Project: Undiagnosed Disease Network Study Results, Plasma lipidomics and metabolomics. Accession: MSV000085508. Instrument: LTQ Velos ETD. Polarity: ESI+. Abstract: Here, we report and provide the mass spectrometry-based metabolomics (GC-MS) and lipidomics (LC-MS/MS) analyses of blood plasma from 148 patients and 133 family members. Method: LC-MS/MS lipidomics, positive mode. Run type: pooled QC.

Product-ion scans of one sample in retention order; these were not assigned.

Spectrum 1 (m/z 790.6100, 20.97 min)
Peak m/z	height
184.0730	100
186.0773	40
185.0766	39
187.0806	8

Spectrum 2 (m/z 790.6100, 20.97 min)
Peak m/z	height
184.0444	100
185.0374	39
186.0414	37
187.0423	7

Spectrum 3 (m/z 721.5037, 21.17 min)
Peak m/z	height
184.0729	100
185.0762	31
280.2992	16
165.2066	7
665.2722	7
172.0098	6
461.4301	6
406.0074	6
183.9410	6
110.9449	6
228.7616	6
275.7418	6
505.1284	6
267.8266	6
438.4070	6
392.4743	5
165.0615	5
497.3960	5
126.0718	5
131.0718	5
421.1576	5

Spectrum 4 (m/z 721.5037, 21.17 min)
Peak m/z	height
184.0341	100
661.0943	17
663.3108	16
703.5667	15
185.1468	12
302.1451	12
597.6281	9
580.9568	9
704.6144	9
533.3471	8
591.5108	8
627.4128	7
284.3442	7
465.3845	7
479.3433	6
686.2068	5
249.0215	5
659.4374	5
534.2804	5
267.1168	5
665.5060	5
335.0226	5

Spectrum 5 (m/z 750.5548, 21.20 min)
Peak m/z	height
184.0730	100
185.0766	21
146.9815	13
186.0774	9
626.5204	6

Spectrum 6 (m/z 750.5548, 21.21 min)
Peak m/z	height
625.5319	100
184.0130	93
626.5470	75
390.1860	21
185.0356	21
750.5511	19
364.2916	17
392.2625	12
732.5066	11
707.5892	9
663.5862	8
387.3677	6
706.5023	6
361.2973	5
186.0362	4
609.6212	4

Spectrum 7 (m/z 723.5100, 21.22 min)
Peak m/z	height
664.5190	100
663.5340	54
599.6842	32
706.5511	28
705.6304	23
598.8181	16
625.6272	12
714.6291	7
184.1574	7
608.5550	6
185.2158	6
576.8021	6
577.5760	6
363.3222	6
345.2624	5
665.5400	4
593.3812	4
607.6591	4

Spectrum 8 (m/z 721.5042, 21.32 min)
Peak m/z	height
184.0729	100
185.0767	24
186.0772	12

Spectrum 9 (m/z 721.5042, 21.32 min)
Peak m/z	height
184.0412	100
185.0879	26
186.1374	9
597.5574	8

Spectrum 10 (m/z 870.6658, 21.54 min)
Peak m/z	height
184.0730	100
655.3508	7
514.2969	6
711.2081	6
144.8619	5
739.5634	5
377.1744	5
640.3033	5
156.1377	5
850.7059	5
406.3075	5
165.2002	5
679.1069	5
574.3781	5
147.8995	5
114.1389	5

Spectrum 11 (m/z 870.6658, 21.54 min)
Peak m/z	height
812.7382	100
811.6721	25
810.6259	5
490.4178	4

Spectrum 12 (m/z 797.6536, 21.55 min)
Peak m/z	height
184.1061	100
779.6905	13
185.0149	9
737.5518	8
738.5812	6
797.6556	5

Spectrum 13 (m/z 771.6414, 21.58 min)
Peak m/z	height
184.0507	100
753.7044	13
711.6188	13
712.6148	4

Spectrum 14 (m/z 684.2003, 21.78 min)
Peak m/z	height
341.0171	100
359.0276	73
355.0692	59
221.0840	45
149.0446	30
225.0425	29
429.0876	29
285.0089	20
281.0504	20
400.9839	16
239.0944	14
299.0609	12
266.9986	10
207.0319	10
147.0653	9
475.0021	7
223.0631	6
418.9945	4

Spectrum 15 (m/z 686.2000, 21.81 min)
Peak m/z	height
341.0168	100
343.0152	97
221.0838	72
361.0253	72
357.0670	68
359.0275	68
149.0445	62
355.0694	58
342.0169	51
360.0282	44
225.0428	43
431.0864	41
356.0697	32
402.9812	28
285.0091	25
223.0794	22
239.0948	22
281.0503	20
147.0654	19
429.0868	17
222.0843	17
207.0322	16

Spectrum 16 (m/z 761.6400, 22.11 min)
Peak m/z	height
184.0762	100
185.0714	30
743.7416	17
186.0632	11

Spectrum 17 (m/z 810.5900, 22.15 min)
Peak m/z	height
627.5303	100
146.9815	80
751.5223	61
605.5489	44
810.5966	36
184.0729	12

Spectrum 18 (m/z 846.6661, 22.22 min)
Peak m/z	height
184.0728	100
787.5599	20
146.9815	10
641.5728	9
663.5594	7
840.8819	6
475.1135	5
427.1798	5
101.9342	5
791.1611	5
283.1474	5
285.0737	4
132.0779	4
460.8336	4
578.9566	4

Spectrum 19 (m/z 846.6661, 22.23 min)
Peak m/z	height
788.7477	100
787.6643	53
184.1153	5
816.5934	5

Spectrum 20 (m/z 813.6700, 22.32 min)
Peak m/z	height
184.0719	100
185.0431	21
795.7285	18
794.8181	11
186.1495	5

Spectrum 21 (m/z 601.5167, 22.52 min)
Peak m/z	height
601.5237	100
545.4935	13
527.5074	11
319.2759	9
339.2775	6
263.2664	5
265.2656	5
583.5199	4
509.4967	4
245.2323	3
337.2845	2
503.4577	2
321.3166	2
149.1349	1
247.2479	1
489.4369	1
335.2591	1
163.1535	1
517.5034	1
175.1540	1
433.4237	1
447.3808	1

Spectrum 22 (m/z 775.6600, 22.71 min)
Peak m/z	height
184.1035	100
184.9769	19
756.7213	16
757.7003	8

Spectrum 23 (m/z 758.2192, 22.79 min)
Peak m/z	height
281.0506	100
341.0175	72
299.0613	69
149.0447	62
415.0360	54
359.0279	53
184.0731	51
221.0842	49
355.0695	43
225.0427	29
147.0655	18
344.9759	18
239.0945	15
326.9654	13
285.0091	13
429.0882	12
207.0321	9
167.0552	8
266.9989	7
475.0023	7
400.9840	5

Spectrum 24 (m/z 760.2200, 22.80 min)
Peak m/z	height
184.0730	100
281.0506	52
149.0447	42
299.0610	35
221.0840	27
341.0174	25
283.0475	22
359.0276	21
417.0345	21
343.0157	18
301.0585	18
282.0510	17
415.0352	16
355.0688	16
361.0253	15
225.0426	15
357.0670	14
416.0363	12
342.0170	12
300.0611	12
147.0653	11
356.0701	10

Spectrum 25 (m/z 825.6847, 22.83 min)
Peak m/z	height
184.0489	100
766.6553	23
807.7751	21
765.7213	11
796.0223	5

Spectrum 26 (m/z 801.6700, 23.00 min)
Peak m/z	height
184.0425	100
185.0340	14
782.6951	12
783.6777	8
801.6671	6

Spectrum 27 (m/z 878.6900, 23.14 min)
Peak m/z	height
184.0585	100
185.0598	21
819.6284	6
848.5161	5
818.6652	5
186.0494	4
869.4513	4
695.6827	4

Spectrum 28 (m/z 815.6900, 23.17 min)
Peak m/z	height
184.0953	100
797.8344	28
185.0729	26
186.1033	11

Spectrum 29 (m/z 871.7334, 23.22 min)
Peak m/z	height
688.5928	100
812.6143	69
813.6309	43
633.5612	13
853.9789	11
811.8876	10
689.6613	10
853.3135	9
835.7549	7
687.7006	6
836.8267	5
631.7441	4

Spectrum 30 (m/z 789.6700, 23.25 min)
Peak m/z	height
184.0508	100
185.0327	18
770.7614	17
771.7496	8

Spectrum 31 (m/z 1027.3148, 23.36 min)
Peak m/z	height
237.0788	100
238.0793	22
239.0756	16
223.0636	6
311.0970	5

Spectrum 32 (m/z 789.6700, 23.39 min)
Peak m/z	height
184.0736	100
185.0677	21
771.7122	13
770.6984	11
186.0919	5

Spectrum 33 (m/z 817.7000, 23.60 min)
Peak m/z	height
184.0297	100
185.0425	29
799.6713	20
186.0513	10
788.5748	4

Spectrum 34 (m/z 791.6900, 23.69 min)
Peak m/z	height
184.0730	100
185.0767	22
667.6186	19
666.6143	15
186.0774	7

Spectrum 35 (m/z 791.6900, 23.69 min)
Peak m/z	height
184.0670	100
666.6979	53
667.6860	53
185.0625	21
773.7140	7
772.7311	7
186.0618	5

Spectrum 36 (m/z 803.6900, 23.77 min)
Peak m/z	height
184.0125	100
784.7449	18
185.0418	17
785.7494	9

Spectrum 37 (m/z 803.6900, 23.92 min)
Peak m/z	height
184.0731	100
185.0540	18
785.7731	14
784.7762	8

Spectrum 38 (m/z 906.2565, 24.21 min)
Peak m/z	height
184.0730	100
355.0693	58
341.0172	45
221.0839	42
359.0276	35
281.0504	30
149.0446	24
299.0612	22
225.0424	21
429.0877	18
285.0089	15
415.0357	12
239.0944	11
400.9842	11
185.0765	11
207.0320	7
266.9987	7
147.0654	6
344.9758	4

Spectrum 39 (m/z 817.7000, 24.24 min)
Peak m/z	height
184.0643	100
799.7675	30
185.0653	26
186.0390	9

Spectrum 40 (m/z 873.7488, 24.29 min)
Peak m/z	height
873.7365	100
635.4664	42
855.8153	31
837.7301	23
856.6781	16
690.7333	14
815.6506	14
838.8086	13
814.7313	11
690.0758	11
855.0935	9
813.8956	7
634.5245	5
705.4519	5
839.7839	5
599.3896	4
590.5298	4
633.6791	4
864.8341	4
184.0053	4
615.5632	4
526.4333	3

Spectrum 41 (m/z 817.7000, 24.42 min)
Peak m/z	height
184.0892	100
799.6935	30
185.0794	28
186.0787	9

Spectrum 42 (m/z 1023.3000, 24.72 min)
Peak m/z	height
1005.0166	100
963.6108	91
574.6105	46
987.1921	45
933.7117	42
835.7190	38
962.5135	38
1005.8896	37
964.7395	34
988.9337	33
837.8662	33
938.4946	26
950.2929	26
797.7484	25
833.9134	25
839.8263	25
909.9554	25
882.8998	24
722.0511	24
965.9584	24
854.0226	23
523.3973	22

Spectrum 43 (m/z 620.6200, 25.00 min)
Peak m/z	height
601.6829	100
602.6523	69
264.3287	42
265.2965	38
589.7169	13
266.2986	12
251.2938	8
590.6909	7
283.2996	4
282.2928	4

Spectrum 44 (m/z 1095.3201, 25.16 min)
Peak m/z	height
1036.0261	100
1077.9771	96
1078.9172	71
1037.9200	49
1051.8784	47
1010.8195	41
1011.7552	36
936.7211	25
905.8168	21
982.9433	20
786.7414	19
925.1382	17
978.2874	17
758.5404	17
1036.9840	16
621.3952	16
848.6584	16
976.2203	16
530.2510	15
778.3499	15
737.2849	14
813.5881	14

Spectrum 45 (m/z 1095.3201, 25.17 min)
Peak m/z	height
1077.9241	100
1077.2324	71
1036.8898	32
1035.2094	32
1037.9579	27
1009.7544	27
1035.9146	26
1058.9021	24
1010.8445	23
1059.8269	22
1065.9323	22
1076.5343	22
1021.9500	20
1078.6145	19
977.8801	17
963.8439	17
749.2954	17
1019.4451	15
1064.9324	15
1013.2065	15
1051.4200	14
808.9692	14

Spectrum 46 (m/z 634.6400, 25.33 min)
Peak m/z	height
265.2713	100
264.2681	76
266.2793	30
283.2820	23
616.6366	23
282.2786	18
253.2717	13
368.3879	12
252.2683	10
284.2852	7
634.6431	6
254.2750	4

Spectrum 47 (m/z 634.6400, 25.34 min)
Peak m/z	height
615.6873	100
616.5917	75
265.2951	45
266.2827	14
603.6851	12
604.6607	8
282.3086	5
283.3067	5
369.4023	4
368.4101	4

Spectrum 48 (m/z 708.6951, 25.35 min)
Peak m/z	height
650.5985	100
690.5669	64
632.6853	44
663.5083	34
691.5746	25
648.5135	11
652.3458	8
523.3984	6
651.2733	6
662.5809	5
672.6827	5
673.5107	5
634.4920	5
578.3986	5

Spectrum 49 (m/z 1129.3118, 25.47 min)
Peak m/z	height
221.0840	100
355.0694	82
281.0505	82
149.0446	78
341.0172	69
225.0426	66
299.0612	58
359.0277	50
285.0089	38
239.0943	33
356.0701	33
357.0670	28
342.0175	24
415.0358	23
282.0508	23
266.9987	23
360.0278	21
207.0318	19
222.0845	19
343.0163	18
361.0253	18
147.0654	18

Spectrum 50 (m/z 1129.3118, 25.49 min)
Peak m/z	height
221.0840	100
355.0693	92
281.0505	88
341.0171	81
149.0446	79
225.0426	71
299.0610	62
359.0277	59
285.0089	45
356.0699	41
239.0944	32
342.0174	31
282.0510	26
266.9983	26
360.0283	24
400.9841	24
415.0361	23
147.0654	23
222.0844	21
207.0319	20
300.0617	17
429.0878	15

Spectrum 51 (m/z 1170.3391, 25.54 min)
Peak m/z	height
1154.4771	100
966.4055	34
570.2974	34
342.3879	32
914.5732	31
1115.3594	29
1112.0082	28
727.5007	26
1117.0420	24
854.2515	24
921.0067	23
1058.1937	22
479.4001	22
922.9562	20
1136.4785	20
845.9187	20
373.4359	20
1030.2627	19
891.3540	19
689.9976	19
589.2494	15
947.9370	14

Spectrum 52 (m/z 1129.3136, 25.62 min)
Peak m/z	height
221.0842	100
355.0696	75
281.0501	69
341.0169	57
149.0447	56
225.0428	54
299.0616	47
359.0273	42
285.0091	30
357.0685	28
239.0946	28
342.0189	24
360.0261	23
356.0699	22
147.0657	20
282.0498	19
415.0361	19
222.0841	18
207.0324	18
343.0154	17
429.0854	16
400.9838	14

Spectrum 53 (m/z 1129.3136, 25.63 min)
Peak m/z	height
221.0840	100
281.0506	93
355.0700	83
149.0446	69
341.0170	68
225.0428	62
359.0278	55
299.0613	49
356.0704	42
239.0942	37
285.0090	36
282.0507	29
360.0268	29
266.9986	23
415.0334	23
400.9838	23
342.0168	22
207.0320	22
222.0844	19
429.0898	17
147.0652	17
286.0097	15

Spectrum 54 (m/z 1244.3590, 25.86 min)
Peak m/z	height
1227.1649	100
1228.0199	74
1160.8024	31
1185.1112	25
941.0455	23
873.9404	21
786.8619	17
1209.1833	17
1029.0432	16
1030.7277	15
417.1866	14
1139.0638	13
1187.3037	13
1212.7933	12
1009.2009	12
1101.4717	12
757.4785	11
1170.4473	11
1047.4119	11
1016.9844	10
979.7466	10
1132.0372	10

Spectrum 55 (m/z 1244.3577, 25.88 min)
Peak m/z	height
1227.2948	100
1236.4200	75
1112.1112	70
1226.2018	68
1098.7751	58
1098.0417	58
1031.7686	51
1208.2299	45
1159.3806	42
753.4139	42
497.3732	39
1040.1681	38
368.2755	37
1207.2629	37
1210.1090	35
950.9137	35
826.2426	33
895.1300	32
1170.2938	29
1200.3811	28
1160.0793	28
1186.9817	26

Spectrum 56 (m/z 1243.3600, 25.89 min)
Peak m/z	height
1225.1567	100
1226.0210	62
1207.9725	18
1190.4441	17
1083.3311	16
1183.4568	15
1143.3470	14
964.8674	13
1214.1119	12
572.7506	12
1158.0541	12
611.5267	11
843.5983	10
733.7742	10
1158.8496	9
1057.4363	9
1115.7213	9
1208.9208	9
1180.5323	9
1194.6829	9
1212.1255	9
1197.4414	9

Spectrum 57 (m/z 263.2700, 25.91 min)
Peak m/z	height
132.1380	100

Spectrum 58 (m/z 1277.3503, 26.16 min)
Peak m/z	height
221.0839	100
281.0504	86
149.0446	79
225.0423	74
355.0689	69
341.0167	65
299.0615	60
359.0278	49
285.0086	48
356.0702	30
415.0352	29
239.0947	28
266.9987	25
147.0654	24
207.0318	22
342.0185	20
400.9865	20
222.0848	19
300.0610	19
360.0290	18
226.0417	17
344.9770	17

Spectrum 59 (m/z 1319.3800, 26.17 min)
Peak m/z	height
1301.6809	100
639.0926	87
942.0767	87
1183.4309	79
1234.9863	64
1230.6102	57
1013.6337	54
1159.8745	48
313.2628	47
1244.5491	45
461.2317	44
866.9840	38
859.2814	38
637.6832	38
611.5228	36
1234.0201	36
1185.6522	34
888.5830	33
809.0302	33
925.9291	32
999.9412	32
942.6906	31

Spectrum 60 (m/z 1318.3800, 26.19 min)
Peak m/z	height
1300.2656	100
1272.2819	67
879.9957	64
1257.1251	49
1279.2488	43
694.5915	43
1258.4861	41
1267.9761	41
1233.2748	36
636.5954	35
1237.2789	34
854.9537	34
948.1016	30
915.0214	30
585.6264	30
1259.8124	30
983.7662	30
629.0234	29
1002.1195	29
1184.0417	26
1208.2161	25
1216.6162	24

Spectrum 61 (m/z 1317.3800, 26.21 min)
Peak m/z	height
1299.1016	100
1300.1255	63
1001.7264	44
1254.0975	31
710.1788	28
1267.4291	27
855.2968	25
1257.1191	25
1258.7749	23
1197.3412	23
969.9244	22
1131.0778	22
735.5938	22
944.7830	22
821.7833	21
1176.7427	20
997.9997	20
1018.5085	19
815.7556	18
1256.1321	18
345.2793	18
1303.1489	18

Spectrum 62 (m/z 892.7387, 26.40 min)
Peak m/z	height
875.7535	100
547.4941	100
892.7453	62
573.5248	58
571.5039	25
619.5510	24
621.5258	20
597.5099	16
595.5156	14
593.5119	11
647.5452	10
317.2350	10
311.2769	9
857.7464	7
545.5153	6
577.5401	5
599.5281	4

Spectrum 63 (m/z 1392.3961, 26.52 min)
Peak m/z	height
1375.1619	100
1331.6027	75
1295.4756	61
1374.3652	61
1357.1438	56
1222.4535	54
1334.2246	48
1316.4795	45
1337.9098	44
1116.0455	42
1348.8898	41
1251.2091	36
643.5856	36
1333.3083	36
1106.1520	35
1377.3000	34
1366.1394	30
1260.8894	28
1264.1035	26
794.6570	25
1110.2261	24
1249.6798	23
